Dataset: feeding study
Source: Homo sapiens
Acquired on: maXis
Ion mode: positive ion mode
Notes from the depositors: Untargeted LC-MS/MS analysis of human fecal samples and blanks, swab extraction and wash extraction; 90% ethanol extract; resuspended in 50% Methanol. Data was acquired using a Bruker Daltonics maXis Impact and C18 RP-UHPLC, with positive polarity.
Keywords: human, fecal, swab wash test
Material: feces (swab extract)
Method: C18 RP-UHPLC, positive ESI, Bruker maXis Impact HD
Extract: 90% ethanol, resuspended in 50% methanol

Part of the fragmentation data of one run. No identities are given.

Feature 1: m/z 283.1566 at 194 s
m/z  Rel. Int. %
93.0731  6
97.0633  4
108.0668  4
123.0816  12
125.0975  5
137.0945  5
151.0785  4
175.0270  6
177.1389  100
178.1440  13
183.0332  4
205.1338  15
209.0753  5
209.1129  4
219.1500  17
223.1451  22
237.1562  5
247.1437  77
248.1469  13
265.1512  43
266.1547  13
283.1568  35

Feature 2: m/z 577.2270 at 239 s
m/z  Rel. Int. %
70.0656  9
181.0496  7
209.0759  8
211.0956  8
227.0567  10
245.0719  24
255.1210  8
263.0831  26
265.1033  7
267.1303  6
308.1472  6
309.1566  7
323.1468  6
328.1256  6
329.0934  8
329.1576  15
330.1606  8
346.1595  6
387.1987  12
415.1658  19
416.1750  10
577.2289  100

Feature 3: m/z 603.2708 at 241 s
m/z  Rel. Int. %
137.0564  7
181.0520  5
205.0881  7
209.0797  7
227.0601  34
245.0709  50
255.1209  11
263.0812  54
267.1574  7
307.1529  10
309.1275  5
329.1595  13
341.1575  11
345.1570  12
357.1527  5
395.1392  5
413.1875  6
415.1663  100
416.1691  31
419.1548  7
433.1754  6
441.1560  8

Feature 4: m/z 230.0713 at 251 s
m/z  Rel. Int. %
77.0393  14
97.0650  4
105.0344  100
106.0372  9
117.0007  4
119.0865  6
123.0830  6
139.0055  4
145.0198  4
145.1012  4
147.9846  4
149.0605  49
150.0621  8
160.9919  28
163.0318  6
165.9928  3
179.0022  28
180.0033  7
184.0087  4
197.0122  36
198.0150  3
215.0238  24

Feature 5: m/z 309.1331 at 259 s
m/z  Rel. Int. %
92.0505  15
108.0452  34
127.0507  3
141.0538  4
154.0623  10
155.0697  6
156.0123  38
156.0777  100
157.0806  4
173.0597  8
218.0244  10
230.0817  5
245.1043  12

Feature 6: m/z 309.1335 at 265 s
m/z  Rel. Int. %
65.0416  2
92.0506  18
108.0454  40
123.0438  2
125.0585  3
127.0514  3
141.0553  6
154.0621  11
155.0690  12
156.0123  29
156.0782  100
157.0169  4
173.0592  8
195.1021  3
218.0249  12
230.0820  7
237.1123  2
245.1058  11
249.1125  3
251.0874  2
251.1261  6
307.1551  4

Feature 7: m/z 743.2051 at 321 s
m/z  Rel. Int. %
80.0574  14
87.0469  13
89.0617  54
102.0706  46
123.0446  20
124.0835  39
133.0883  100
137.0593  13
144.0792  20
146.0965  37
155.1038  21
166.0919  17
177.1149  49
181.0847  16
195.1017  14
197.0800  17
209.0821  35
210.1199  13
221.1415  22
255.1235  12
325.1700  14
741.4036  16

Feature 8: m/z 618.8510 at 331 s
m/z  Rel. Int. %
73.0272  20
80.0526  16
87.0420  16
89.0575  69
102.0650  28
117.0873  10
124.0776  34
133.0822  100
144.0738  11
146.0887  21
166.0834  10
177.1064  52
188.0969  10
331.9442  9
393.9582  17
413.9669  10
415.9590  9
455.9749  12
475.9794  12
477.9770  27
539.9899  80
557.9998  20

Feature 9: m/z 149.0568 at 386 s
m/z  Rel. Int. %
77.0380  36
78.0421  4
81.0334  2
95.0473  10
105.0321  100
106.0349  7
149.0570  16

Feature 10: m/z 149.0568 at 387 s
m/z  Rel. Int. %
77.0377  54
95.0475  10
105.0331  100
106.0340  18
108.0803  7
115.0510  5
149.0572  16

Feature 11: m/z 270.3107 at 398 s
m/z  Rel. Int. %
93.0691  1
98.9758  1
102.1253  3
105.0682  1
107.0845  1
111.0812  1
113.0584  1
121.0986  3
122.1035  1
123.0779  3
133.0986  1
135.0763  1
139.0030  1
139.0732  1
145.0965  1
155.0660  1
163.1077  2
173.0915  1
184.2016  2
186.2186  27
187.2220  2
270.3103  100

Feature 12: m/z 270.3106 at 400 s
m/z  Rel. Int. %
79.0532  1
93.0704  1
97.0638  1
102.1258  3
121.0992  1
123.0395  1
123.0788  2
184.2023  3
186.2185  36
187.2213  4
270.3106  100

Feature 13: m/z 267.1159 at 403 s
m/z  Rel. Int. %
81.0698  28
93.0681  20
95.0860  24
98.9751  26
105.0654  19
109.0632  39
109.0951  21
111.0771  32
119.0834  26
121.0990  27
123.0411  32
123.0783  95
135.1136  25
147.0798  21
153.0206  27
158.1883  34
159.0362  21
161.0935  19
171.0370  22
175.0249  21
186.2184  100
209.0748  71

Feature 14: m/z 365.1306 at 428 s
m/z  Rel. Int. %
95.0476  4
97.0619  3
105.0349  3
119.0821  4
121.0600  5
123.0406  4
123.0773  6
137.0603  4
139.0042  6
151.1125  3
169.0809  3
179.0654  8
181.0818  4
183.0621  3
193.0795  5
237.1061  6
243.0911  7
307.1415  5
363.1732  8
363.2132  4
363.2465  4
365.1297  100

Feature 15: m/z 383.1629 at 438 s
m/z  Rel. Int. %
111.0812  29
121.0619  82
123.0425  88
123.0782  100
137.0562  46
141.0892  33
145.0976  30
147.1149  28
149.0959  31
165.0503  30
179.0663  53
179.1015  29
181.0808  47
193.0771  30
197.1088  28
209.0731  79
223.0965  41
237.1069  36
251.0836  30
253.1005  49
255.1178  47
295.1537  42

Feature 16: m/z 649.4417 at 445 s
m/z  Rel. Int. %
123.0405  7
123.0768  3
137.0547  5
137.0933  3
153.0874  3
181.0816  6
183.0602  4
195.0987  4
197.0745  5
209.0770  3
237.1078  3
255.1168  3
271.1128  3
283.1108  3
293.1321  3
295.1493  4
329.1524  5
337.1629  3
341.1548  3
369.1851  2
647.3171  3
649.4418  100

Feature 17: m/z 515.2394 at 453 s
m/z  Rel. Int. %
97.0642  27
123.0410  100
137.0574  39
153.0503  37
157.0165  24
179.0675  46
181.0808  77
195.0978  60
197.0768  45
209.0753  49
211.0899  29
223.0915  27
237.1066  41
253.1368  31
255.1180  47
265.1379  26
267.1155  41
269.1337  35
271.1104  28
325.1612  39
513.2237  24
513.2634  23

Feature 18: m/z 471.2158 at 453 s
m/z  Rel. Int. %
101.0596  26
111.0786  34
123.0407  100
123.0790  69
137.0561  44
139.0724  30
163.0700  32
181.0821  51
191.0663  21
193.0774  20
197.0743  35
207.0986  33
209.0758  98
223.0914  27
224.0933  20
237.1069  21
253.1388  26
255.1167  26
267.1167  59
283.1109  28
339.1402  24
469.2155  23

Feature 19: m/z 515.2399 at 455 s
m/z  Rel. Int. %
123.0404  100
123.0778  36
137.0549  65
139.0729  29
163.0721  29
177.0892  44
181.0811  88
183.0606  38
193.0818  40
195.0938  33
197.0757  54
209.0779  65
237.1062  39
251.1223  31
253.1031  34
253.1357  41
255.1168  58
267.1159  54
269.1315  40
271.1129  32
283.1100  41
311.1408  31

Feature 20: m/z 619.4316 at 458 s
m/z  Rel. Int. %
123.0414  1
123.0795  2
137.0559  1
139.0732  1
181.0820  2
197.0772  1
209.0772  2
237.1035  1
267.1178  1
329.1549  2
331.9522  1
393.9661  3
413.9719  2
415.9693  1
455.9831  2
475.9879  3
477.9814  4
540.0004  10
541.0012  1
558.0128  4
617.3069  1
619.4321  100

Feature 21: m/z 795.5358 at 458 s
m/z  Rel. Int. %
99.0427  1
123.0402  3
123.0810  2
137.0557  2
181.0807  2
195.0930  2
197.0782  5
209.0774  2
211.0915  2
223.0905  3
237.1053  2
249.1091  2
251.1245  2
253.1037  2
253.1384  1
255.1177  2
267.1174  2
271.1132  2
311.1442  2
397.1788  2
399.1904  2
795.5349  100

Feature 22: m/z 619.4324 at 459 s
m/z  Rel. Int. %
123.0407  2
123.0793  1
137.0956  1
181.0814  1
195.0978  1
197.0768  1
223.0914  1
237.1081  1
255.1184  1
311.1437  1
329.1507  1
331.9514  2
393.9671  2
413.9734  1
415.9725  2
455.9830  2
457.9784  1
475.9908  2
477.9831  3
540.0002  11
558.0165  3
619.4322  100

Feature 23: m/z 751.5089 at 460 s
m/z  Rel. Int. %
97.0644  2
123.0417  2
123.0791  2
125.0578  1
137.0553  2
153.0506  1
181.0825  1
195.1017  1
197.0770  2
209.0769  1
223.0921  1
237.1046  1
255.1164  2
327.1340  1
329.1549  1
330.1558  1
357.1500  1
385.1806  1
403.1939  2
409.1789  1
443.2197  1
751.5095  100

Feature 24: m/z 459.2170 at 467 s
m/z  Rel. Int. %
95.0474  12
97.0643  14
109.0645  14
123.0408  47
123.0808  22
135.0789  12
137.0563  24
139.0722  17
153.0504  12
159.1158  13
165.0544  14
181.0813  30
183.0600  22
195.0983  15
197.0777  34
209.0812  15
237.1102  12
255.1174  26
267.1177  13
283.1133  11
399.3156  12
457.3083  100

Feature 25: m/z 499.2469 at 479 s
m/z  Rel. Int. %
109.1017  20
123.0403  100
123.0790  24
137.0587  36
137.0946  33
138.0631  21
179.0673  26
179.1015  23
181.0815  68
193.0826  20
195.0965  33
197.0771  30
209.0765  44
237.1074  31
251.0879  26
251.1218  24
253.1020  27
255.1189  32
267.1208  30
283.1087  24
295.1493  39
309.1646  23

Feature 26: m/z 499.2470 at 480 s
m/z  Rel. Int. %
97.0636  47
109.1002  28
113.0585  30
121.0626  34
123.0404  100
123.0799  45
137.0576  36
137.0934  28
181.0825  59
195.0991  71
197.0763  49
209.0755  60
221.1126  34
223.0931  59
235.0893  28
237.1074  53
251.1242  45
255.1191  77
267.1157  36
283.1125  32
295.1500  54
311.1470  30

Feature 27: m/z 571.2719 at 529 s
m/z  Rel. Int. %
123.0406  100
137.0572  46
179.0674  30
181.0815  70
193.0824  28
195.0984  38
197.0790  53
209.0770  40
211.0936  30
223.0925  29
237.1089  31
251.1248  29
255.1189  56
267.1181  31
269.1350  28
295.1510  46
309.1682  29
311.1438  31
323.1448  24
325.1611  30
329.1581  57
569.2916  35

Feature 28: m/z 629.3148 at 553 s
m/z  Rel. Int. %
123.0417  100
123.0800  35
137.0572  50
181.0836  70
193.0845  27
195.1005  35
197.0774  32
209.0793  40
237.1068  49
253.1052  32
255.1205  41
267.1217  37
295.1505  36
311.1482  44
313.1621  33
323.1469  45
325.1616  29
329.1572  80
341.1558  45
343.1741  27
385.1810  28
629.3220  27

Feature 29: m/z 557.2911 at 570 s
m/z  Rel. Int. %
123.0421  100
123.0796  39
123.1168  30
137.0558  48
179.0660  31
179.1047  31
181.0830  75
183.0622  42
193.0855  31
195.1001  32
197.0786  48
209.0784  55
223.0939  36
237.1106  48
255.1198  53
267.1190  33
283.1146  32
293.1376  43
295.1175  41
311.1458  35
313.1642  32
329.1535  39

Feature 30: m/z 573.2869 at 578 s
m/z  Rel. Int. %
123.0407  67
123.0807  47
137.0570  44
139.0747  25
179.0687  33
181.0843  53
183.0629  24
193.0847  28
195.0997  50
197.0791  50
209.0814  42
223.0948  31
237.1107  37
239.1248  25
253.1070  31
255.1202  41
281.1376  24
295.1518  35
313.1614  33
329.1566  100
571.3057  29
571.4691  57
